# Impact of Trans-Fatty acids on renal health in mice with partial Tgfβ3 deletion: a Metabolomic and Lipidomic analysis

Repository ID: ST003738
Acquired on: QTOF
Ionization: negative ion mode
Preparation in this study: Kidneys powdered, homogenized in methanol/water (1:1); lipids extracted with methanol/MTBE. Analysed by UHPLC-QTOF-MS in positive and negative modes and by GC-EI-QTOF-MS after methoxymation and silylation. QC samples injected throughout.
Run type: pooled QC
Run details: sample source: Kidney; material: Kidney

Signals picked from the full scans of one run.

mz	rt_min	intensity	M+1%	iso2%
474.978	20.36	9.4e2	-	-
129.867	20.38	9.5e2	-	-
270.975	20.40	1.2e3	-	-
295.990	20.40	9.9e2	-	-
375.951	20.43	2.4e3	-	-
299.935	20.43	2.1e3	-	-
708.651	20.45	1.4e3	50	-
70.999	20.46	9.8e2	-	-
179.903	20.48	9.7e2	-	-
1178.154	20.50	1.0e3	-	-
220.978	20.51	2.6e3	-	-
188.948	20.51	1.2e3	-	-
176.909	20.51	9.9e2	-	-
174.998	20.51	9.1e2	-	-
180.900	20.53	1.3e3	-	-
1189.164	20.53	1.2e3	-	-
1191.159	20.53	1.0e3	-	-
1188.166	20.60	1.3e3	-	-
180.915	20.60	1.2e3	-	-
522.966	20.61	1.1e3	-	-
170.871	20.63	9.5e2	-	-
1185.194	20.65	9.7e2	100	-
832.511	20.65	8.9e2	-	-
1198.188	20.68	1.3e3	-	-
129.867	20.68	1.0e3	-	-
1190.160	20.70	1.5e3	-	-
1201.186	20.70	1.1e3	-	-
202.939	20.70	1.0e3	-	-
162.839	20.71	1.1e3	-	-
231.931	20.71	9.7e2	-	-
178.951	20.73	1.1e3	-	-
1200.186	20.75	1.5e3	-	-
624.964	20.75	1.2e3	-	-
1177.160	20.75	1.0e3	-	-
1175.164	20.76	1.2e3	-	-
1192.157	20.78	9.0e2	-	-
114.949	20.81	1.1e3	-	-
258.917	20.85	1.3e3	-	-
396.892	20.85	1.2e3	-	-
250.145	20.86	9.9e2	-	-
